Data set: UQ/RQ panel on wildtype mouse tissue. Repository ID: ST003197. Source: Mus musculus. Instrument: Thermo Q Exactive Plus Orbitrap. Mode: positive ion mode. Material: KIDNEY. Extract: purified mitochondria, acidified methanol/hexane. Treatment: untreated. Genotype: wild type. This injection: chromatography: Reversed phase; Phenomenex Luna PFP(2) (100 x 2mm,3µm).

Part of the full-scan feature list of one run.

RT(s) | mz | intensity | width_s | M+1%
7 | 850.501 | 4.2e4 | 5 | -
7 | 765.619 | 9.2e4 | 5 | -
8 | 878.554 | 4.9e4 | 2 | -
8 | 800.537 | 3.9e4 | 1 | -
8 | 838.515 | 1.5e5 | 1 | -
8 | 824.466 | 8.7e4 | 7 | -
8 | 943.486 | 6.2e4 | 6 | -
8 | 890.586 | 4.7e4 | 3 | -
8 | 949.512 | 3.8e4 | 2 | -
8 | 882.499 | 4.2e4 | 3 | -
9 | 966.487 | 3.8e4 | 3 | -
9 | 840.563 | 7.1e4 | 4 | -
9 | 773.576 | 4.6e4 | 1 | -
9 | 796.018 | 3.6e4 | 2 | -
9 | 925.511 | 8.3e4 | 12 | -
9 | 765.620 | 7.8e4 | 1 | -
10 | 878.568 | 5.8e4 | 2 | -
10 | 861.530 | 4.2e4 | 1 | -
10 | 838.543 | 1.6e5 | 6 | -
10 | 862.615 | 6.6e4 | 5 | -
10 | 769.180 | 4.3e4 | 3 | -
10 | 758.228 | 1.6e5 | 8 | -
10 | 765.517 | 4.7e4 | 2 | -
11 | 866.472 | 4.9e4 | 5 | -
11 | 876.551 | 1.1e5 | 13 | -
11 | 908.533 | 3.8e4 | 1 | -
11 | 881.598 | 6.0e4 | 1 | -
11 | 935.527 | 4.1e4 | 10 | -
11 | 913.573 | 5.5e4 | 2 | -
11 | 850.505 | 4.2e4 | 4 | -
11 | 859.525 | 1.0e5 | 13 | -
11 | 826.480 | 4.7e4 | 4 | -
12 | 893.508 | 5.1e4 | 3 | -
12 | 877.549 | 6.3e4 | 6 | -
12 | 722.596 | 4.7e4 | 5 | -
12 | 934.525 | 7.1e4 | 20 | -
12 | 881.599 | 6.8e4 | 1 | -
12 | 834.247 | 4.0e4 | 3 | -
12 | 860.495 | 5.0e4 | 1 | -
12 | 722.607 | 4.9e4 | 1 | -
12 | 860.525 | 6.6e4 | 2 | 32
13 | 913.590 | 7.1e4 | 6 | -
13 | 773.583 | 4.3e4 | 1 | -
13 | 826.465 | 5.1e4 | 1 | -
13 | 842.599 | 4.0e4 | 8 | -
13 | 874.499 | 4.3e4 | 2 | -
13 | 800.538 | 3.6e4 | 2 | -
14 | 893.514 | 4.8e4 | 14 | -
14 | 890.584 | 5.1e4 | 4 | -
14 | 842.609 | 5.1e4 | 1 | -
14 | 958.531 | 4.3e4 | 1 | -
14 | 890.457 | 5.0e4 | 9 | -
14 | 883.524 | 7.2e4 | 2 | -
14 | 722.596 | 4.0e4 | 2 | -
14 | 765.641 | 1.0e5 | 3 | -
14 | 839.515 | 7.0e4 | 2 | -
14 | 765.511 | 4.4e4 | 5 | -
14 | 866.453 | 5.9e4 | 2 | -
14 | 850.499 | 4.2e4 | 2 | -
14 | 769.010 | 4.1e4 | 6 | -
14 | 949.515 | 3.8e4 | 3 | -
14 | 892.494 | 6.4e4 | 1 | -
14 | 874.502 | 5.0e4 | 5 | -
15 | 859.536 | 8.4e4 | 1 | -
15 | 913.585 | 6.7e4 | 2 | -
15 | 839.523 | 7.9e4 | 11 | -
15 | 892.503 | 7.6e4 | 5 | -
15 | 881.602 | 7.3e4 | 4 | -
15 | 958.522 | 4.0e4 | 2 | -
15 | 749.532 | 4.8e4 | 3 | -
15 | 931.578 | 4.2e4 | 6 | -
15 | 866.472 | 4.7e4 | 1 | -
16 | 838.544 | 1.6e5 | 2 | -
16 | 825.472 | 7.2e4 | 19 | -
16 | 862.610 | 6.2e4 | 2 | -
16 | 890.607 | 4.9e4 | 1 | -
16 | 882.487 | 4.4e4 | 1 | -
16 | 878.563 | 4.8e4 | 1 | -
17 | 824.465 | 8.0e4 | 4 | -
17 | 863.590 | 6.9e4 | 15 | -
17 | 944.494 | 3.8e4 | 2 | -
17 | 878.547 | 4.6e4 | 1 | -
17 | 927.528 | 4.6e4 | 14 | -
17 | 826.477 | 4.5e4 | 7 | -
17 | 860.525 | 6.4e4 | 1 | -
18 | 765.640 | 1.1e5 | 2 | -
18 | 890.606 | 6.8e4 | 4 | -
18 | 877.538 | 5.5e4 | 3 | -
18 | 749.532 | 4.4e4 | 5 | -
18 | 773.574 | 4.3e4 | 2 | -
18 | 834.244 | 3.8e4 | 6 | -
18 | 890.585 | 4.8e4 | 2 | -
18 | 949.518 | 4.6e4 | 3 | -
18 | 765.515 | 4.0e4 | 1 | -
19 | 845.547 | 3.9e4 | 1 | -
19 | 861.531 | 3.8e4 | 2 | -
19 | 876.554 | 9.3e4 | 1 | -
19 | 913.584 | 6.1e4 | 1 | -
19 | 927.747 | 6.3e4 | 1 | -
19 | 765.640 | 9.4e4 | 2 | -
19 | 925.512 | 8.3e4 | 6 | -
19 | 878.566 | 5.5e4 | 1 | -
19 | 866.473 | 4.4e4 | 3 | -
19 | 882.502 | 4.3e4 | 2 | -
20 | 863.585 | 7.0e4 | 1 | -
20 | 965.488 | 3.6e4 | 13 | -
20 | 877.553 | 5.8e4 | 2 | -
20 | 958.526 | 4.8e4 | 10 | -
20 | 770.269 | 3.7e4 | 4 | -
20 | 859.527 | 1.1e5 | 12 | -
20 | 824.463 | 7.3e4 | 1 | -
21 | 957.522 | 6.9e4 | 8 | -
21 | 935.535 | 3.6e4 | 1 | -
21 | 877.540 | 4.6e4 | 2 | -
21 | 769.010 | 3.6e4 | 2 | -
21 | 874.498 | 4.3e4 | 4 | -
21 | 765.516 | 4.1e4 | 2 | -
21 | 927.520 | 3.7e4 | 1 | -
21 | 862.599 | 6.0e4 | 1 | -
21 | 861.540 | 4.1e4 | 2 | -
21 | 944.497 | 4.1e4 | 1 | -
21 | 876.555 | 1.1e5 | 5 | -
21 | 765.619 | 8.3e4 | 2 | -
21 | 841.578 | 5.7e4 | 9 | -
21 | 858.514 | 1.3e5 | 26 | -
21 | 866.452 | 6.4e4 | 2 | -
21 | 878.569 | 5.5e4 | 1 | -
21 | 800.535 | 4.1e4 | 4 | -
22 | 883.533 | 7.9e4 | 7 | -
22 | 688.200 | 3.9e4 | 24 | -
22 | 792.278 | 4.1e4 | 2 | -
22 | 765.640 | 1.1e5 | 2 | -
22 | 850.503 | 4.8e4 | 11 | -
22 | 890.461 | 5.2e4 | 1 | -
22 | 925.512 | 8.4e4 | 6 | -
22 | 824.465 | 8.4e4 | 5 | -
22 | 892.503 | 8.0e4 | 8 | -
22 | 883.530 | 7.8e4 | 9 | -
22 | 877.553 | 6.2e4 | 2 | -
22 | 749.516 | 5.7e4 | 2 | -
22 | 935.538 | 4.1e4 | 2 | -
22 | 908.518 | 3.6e4 | 2 | -
23 | 949.511 | 4.1e4 | 2 | -
23 | 890.605 | 6.7e4 | 4 | -
23 | 860.511 | 5.9e4 | 2 | -
23 | 908.535 | 5.2e4 | 1 | -
23 | 877.535 | 5.2e4 | 1 | -
23 | 867.479 | 3.8e4 | 1 | -
24 | 913.592 | 6.7e4 | 4 | -
24 | 878.569 | 4.8e4 | 1 | -
24 | 882.501 | 3.9e4 | 3 | -
24 | 881.600 | 7.2e4 | 8 | -
24 | 834.241 | 3.9e4 | 2 | -
24 | 878.549 | 4.7e4 | 2 | -
24 | 908.531 | 3.8e4 | 2 | -
24 | 788.026 | 3.6e4 | 2 | -
24 | 914.574 | 3.8e4 | 1 | -
25 | 765.619 | 9.1e4 | 1 | -
25 | 826.478 | 4.1e4 | 2 | -
25 | 838.519 | 1.6e5 | 1 | -
25 | 860.523 | 6.7e4 | 2 | -
25 | 874.498 | 4.1e4 | 2 | -
26 | 839.520 | 6.3e4 | 1 | -
26 | 877.547 | 5.3e4 | 4 | -
26 | 788.028 | 3.6e4 | 1 | -
26 | 838.544 | 1.2e5 | 1 | 41
26 | 853.524 | 6.3e4 | 2 | -
26 | 878.560 | 5.7e4 | 2 | -
26 | 749.531 | 5.1e4 | 4 | -
27 | 862.624 | 9.9e4 | 2 | -
27 | 749.520 | 6.1e4 | 4 | -
27 | 773.576 | 4.6e4 | 2 | -
27 | 870.481 | 3.8e4 | 1 | -
27 | 881.584 | 5.3e4 | 1 | -
27 | 802.699 | 8.4e4 | 5 | -
27 | 863.590 | 7.0e4 | 8 | -
27 | 636.394 | 5.2e4 | 3 | -
27 | 701.539 | 4.4e4 | 3 | -
27 | 802.562 | 4.3e4 | 7 | -
27 | 722.594 | 5.3e4 | 12 | -
27 | 824.477 | 4.7e4 | 2 | -
27 | 876.543 | 6.5e4 | 1 | -
27 | 706.558 | 4.8e4 | 2 | -
27 | 658.407 | 3.9e4 | 2 | -
28 | 856.538 | 1.5e5 | 2 | -
28 | 859.537 | 6.0e4 | 3 | -
28 | 856.556 | 1.3e5 | 1 | -
28 | 881.587 | 7.4e4 | 3 | -
28 | 773.597 | 5.2e4 | 1 | -
28 | 620.434 | 5.2e4 | 3 | -
28 | 848.625 | 1.2e5 | 4 | -
28 | 823.620 | 7.9e4 | 4 | -
28 | 884.747 | 7.7e4 | 3 | -
28 | 636.546 | 6.6e4 | 2 | -
28 | 755.547 | 6.2e4 | 5 | -
28 | 878.568 | 6.1e4 | 3 | -
28 | 913.741 | 5.3e4 | 3 | -
28 | 974.760 | 5.2e4 | 3 | -
28 | 775.542 | 8.8e4 | 4 | -
28 | 824.613 | 7.4e4 | 3 | -
28 | 842.598 | 6.2e4 | 5 | -
29 | 802.689 | 1.4e5 | 2 | -
29 | 858.728 | 1.3e5 | 3 | 60
29 | 769.852 | 1.2e5 | 1 | -
29 | 816.700 | 1.1e5 | 5 | -
29 | 950.759 | 9.7e4 | 4 | 89
29 | 802.566 | 6.8e4 | 2 | -
29 | 793.283 | 4.5e4 | 1 | -
29 | 922.717 | 4.4e4 | 2 | -
29 | 704.582 | 1.6e5 | 5 | 42
29 | 792.896 | 1.2e5 | 1 | 54
29 | 799.674 | 1.1e5 | 4 | -
29 | 839.628 | 7.5e4 | 2 | -
29 | 849.616 | 7.0e4 | 3 | 55
29 | 846.684 | 5.7e4 | 1 | -
29 | 678.474 | 5.2e4 | 3 | -
29 | 614.382 | 3.9e4 | 4 | -
29 | 886.730 | 1.2e5 | 3 | 47
29 | 925.745 | 9.7e4 | 3 | -
29 | 833.716 | 6.9e4 | 4 | -
29 | 885.751 | 4.7e4 | 2 | -
29 | 672.526 | 3.8e4 | 1 | -
29 | 644.496 | 3.7e4 | 3 | -
29 | 802.697 | 1.2e5 | 3 | -
29 | 976.772 | 7.9e4 | 3 | -
29 | 775.554 | 7.4e4 | 1 | -
29 | 706.550 | 5.9e4 | 1 | -
29 | 635.540 | 1.0e5 | 10 | -
29 | 912.744 | 8.3e4 | 4 | -
29 | 722.592 | 7.6e4 | 1 | -
29 | 803.688 | 5.9e4 | 3 | -
29 | 652.412 | 5.7e4 | 2 | -
29 | 831.694 | 5.4e4 | 3 | -
29 | 634.449 | 4.7e4 | 4 | -
29 | 736.445 | 3.9e4 | 2 | -
29 | 608.386 | 9.0e4 | 1 | -
29 | 730.566 | 9.4e4 | 3 | -
30 | 840.569 | 7.2e4 | 1 | -
30 | 858.503 | 7.1e4 | 1 | -
30 | 773.593 | 4.7e4 | 1 | -
30 | 852.510 | 1.2e5 | 2 | -
30 | 838.537 | 1.0e5 | 1 | -
30 | 789.665 | 7.8e4 | 3 | -
30 | 869.479 | 7.8e4 | 2 | -
30 | 886.544 | 5.7e4 | 1 | -
30 | 890.583 | 4.8e4 | 3 | -
30 | 856.534 | 1.6e5 | 1 | -
30 | 840.582 | 8.3e4 | 1 | -
30 | 933.536 | 6.2e4 | 1 | -
30 | 853.530 | 6.2e4 | 1 | -
30 | 934.527 | 5.1e4 | 1 | -
30 | 942.486 | 4.2e4 | 0 | -
30 | 925.509 | 4.5e4 | 1 | -
30 | 903.573 | 4.1e4 | 2 | -
30 | 859.535 | 7.7e4 | 2 | -
30 | 823.478 | 5.9e4 | 1 | -
30 | 824.475 | 5.1e4 | 1 | 79
30 | 862.609 | 6.1e4 | 1 | -
31 | 720.299 | 1.2e5 | 2 | 48
31 | 957.656 | 9.0e4 | 1 | -
31 | 698.316 | 7.9e4 | 1 | 29
31 | 781.286 | 7.3e4 | 1 | -
31 | 618.239 | 7.2e4 | 1 | -
31 | 871.965 | 5.2e4 | 1 | -
31 | 618.731 | 4.8e4 | 1 | -
31 | 726.292 | 4.5e4 | 1 | 80
31 | 988.641 | 4.5e4 | 1 | -
31 | 742.769 | 3.8e4 | 1 | -
31 | 953.904 | 1.5e5 | 1 | 67
31 | 608.233 | 1.4e5 | 1 | 45
31 | 872.961 | 1.2e5 | 1 | 84
31 | 727.286 | 1.2e5 | 1 | 36
31 | 634.859 | 1.2e5 | 1 | 72
31 | 964.389 | 1.1e5 | 1 | 60
31 | 992.012 | 1.0e5 | 1 | 43
31 | 742.272 | 9.3e4 | 1 | 36
31 | 984.684 | 9.0e4 | 2 | 53
31 | 846.333 | 8.6e4 | 1 | 57
31 | 753.908 | 8.2e4 | 1 | 76
31 | 845.843 | 7.5e4 | 1 | -
31 | 607.241 | 7.3e4 | 1 | 51
31 | 715.041 | 6.6e4 | 1 | -
31 | 715.562 | 6.2e4 | 1 | -
31 | 853.329 | 6.0e4 | 1 | 74
31 | 737.787 | 6.0e4 | 1 | -
31 | 962.625 | 5.7e4 | 2 | -
31 | 997.367 | 5.3e4 | 2 | -
31 | 958.395 | 4.4e4 | 1 | -
31 | 883.961 | 4.3e4 | 1 | -
31 | 732.328 | 3.8e4 | 1 | -
31 | 745.270 | 3.7e4 | 1 | -
31 | 636.327 | 9.7e4 | 2 | 50
31 | 775.230 | 7.1e4 | 2 | -
31 | 999.002 | 6.9e4 | 1 | -
31 | 767.226 | 6.5e4 | 1 | -
31 | 879.957 | 6.5e4 | 1 | 84
31 | 978.619 | 5.4e4 | 1 | -
31 | 991.024 | 5.3e4 | 1 | 81
31 | 761.243 | 5.2e4 | 1 | -
31 | 760.882 | 4.3e4 | 1 | 64
31 | 882.961 | 3.8e4 | 1 | -
31 | 991.337 | 9.2e4 | 1 | 40
31 | 964.626 | 4.3e4 | 1 | -
31 | 791.209 | 5.9e4 | 2 | -
32 | 775.553 | 4.8e4 | 1 | -
32 | 722.593 | 4.5e4 | 2 | -
32 | 754.541 | 7.1e4 | 2 | -
32 | 858.529 | 7.1e4 | 2 | -
32 | 892.515 | 4.5e4 | 1 | -
32 | 824.481 | 4.4e4 | 1 | -
32 | 792.276 | 3.6e4 | 1 | -
32 | 737.577 | 9.7e4 | 1 | -
32 | 738.544 | 7.6e4 | 2 | -
32 | 862.630 | 5.7e4 | 1 | -
32 | 860.511 | 5.1e4 | 1 | -
32 | 823.624 | 4.0e4 | 1 | -
32 | 833.240 | 3.9e4 | 2 | 81
32 | 775.536 | 7.1e4 | 1 | -
32 | 716.525 | 5.7e4 | 3 | -
32 | 902.569 | 8.3e4 | 4 | -
32 | 890.599 | 6.3e4 | 2 | -
32 | 877.551 | 4.9e4 | 1 | 67
32 | 863.580 | 8.7e4 | 3 | -
32 | 892.503 | 4.5e4 | 2 | -
33 | 860.528 | 4.1e4 | 1 | -
34 | 859.521 | 8.3e4 | 1 | -
34 | 789.528 | 6.0e4 | 1 | -
34 | 785.510 | 4.1e4 | 1 | -
35 | 881.578 | 4.0e4 | 1 | -
35 | 808.514 | 1.5e5 | 2 | -
35 | 835.519 | 4.5e4 | 2 | -
35 | 886.549 | 6.7e4 | 4 | -
35 | 942.483 | 6.7e4 | 11 | -
35 | 860.520 | 5.7e4 | 3 | -
35 | 882.503 | 5.2e4 | 1 | -
36 | 788.545 | 1.5e5 | 2 | -
36 | 931.516 | 5.6e4 | 2 | 64
36 | 933.540 | 1.2e5 | 7 | -
36 | 957.526 | 9.1e4 | 8 | 58
36 | 789.532 | 8.7e4 | 3 | -
36 | 935.546 | 4.9e4 | 4 | -
36 | 867.455 | 4.3e4 | 5 | -
36 | 875.485 | 4.0e4 | 2 | -
36 | 890.454 | 4.5e4 | 4 | -
36 | 941.484 | 1.2e5 | 9 | -
36 | 927.519 | 4.4e4 | 8 | -
36 | 965.481 | 4.0e4 | 10 | 78
36 | 949.520 | 4.0e4 | 4 | -
36 | 858.512 | 1.1e5 | 9 | -
36 | 907.596 | 8.1e4 | 3 | -
36 | 874.478 | 5.2e4 | 4 | -
36 | 870.465 | 3.9e4 | 3 | -
36 | 908.507 | 3.7e4 | 3 | -
36 | 981.531 | 3.6e4 | 3 | -
36 | 925.509 | 9.8e4 | 11 | -
36 | 883.524 | 7.4e4 | 4 | -
37 | 823.472 | 7.1e4 | 9 | -
37 | 850.491 | 6.3e4 | 4 | -
37 | 857.529 | 1.1e5 | 12 | -
37 | 869.473 | 1.0e5 | 39 | -
37 | 934.536 | 8.6e4 | 6 | -
37 | 926.525 | 6.9e4 | 11 | -
37 | 866.451 | 6.7e4 | 9 | -
37 | 943.486 | 5.1e4 | 9 | -
37 | 885.539 | 1.4e5 | 13 | 50
37 | 789.547 | 9.0e4 | 16 | -
37 | 839.534 | 7.8e4 | 8 | -
37 | 776.673 | 4.1e4 | 5 | -
37 | 860.529 | 5.5e4 | 2 | -
37 | 829.548 | 5.4e4 | 7 | -
37 | 852.509 | 1.5e5 | 11 | 48
37 | 822.470 | 1.4e5 | 14 | -
37 | 903.589 | 5.1e4 | 4 | -
37 | 855.556 | 4.7e4 | 1 | -
37 | 876.557 | 1.1e5 | 7 | 50
37 | 861.529 | 3.7e4 | 3 | -
38 | 892.506 | 7.2e4 | 8 | 58
38 | 859.519 | 9.0e4 | 3 | -
38 | 775.540 | 6.8e4 | 7 | -
38 | 822.619 | 1.2e5 | 1 | -
38 | 874.499 | 3.8e4 | 5 | -
38 | 862.611 | 3.9e4 | 1 | -
38 | 768.927 | 7.7e4 | 6 | -
38 | 764.509 | 6.2e4 | 7 | -
38 | 792.890 | 5.5e4 | 5 | -
38 | 755.545 | 3.8e4 | 5 | -
38 | 840.568 | 8.6e4 | 3 | -
38 | 848.607 | 4.0e4 | 2 | -
38 | 859.533 | 8.4e4 | 1 | -
39 | 769.675 | 1.3e5 | 5 | -
39 | 749.516 | 4.5e4 | 4 | -
39 | 758.682 | 3.7e4 | 1 | -
39 | 824.464 | 7.2e4 | 8 | -
39 | 903.586 | 4.7e4 | 2 | -
39 | 788.022 | 4.5e4 | 3 | -
39 | 878.553 | 4.7e4 | 3 | -
39 | 870.492 | 3.6e4 | 2 | -
39 | 924.736 | 5.5e4 | 4 | -
39 | 700.526 | 5.2e4 | 26 | -
39 | 727.544 | 5.1e4 | 14 | -
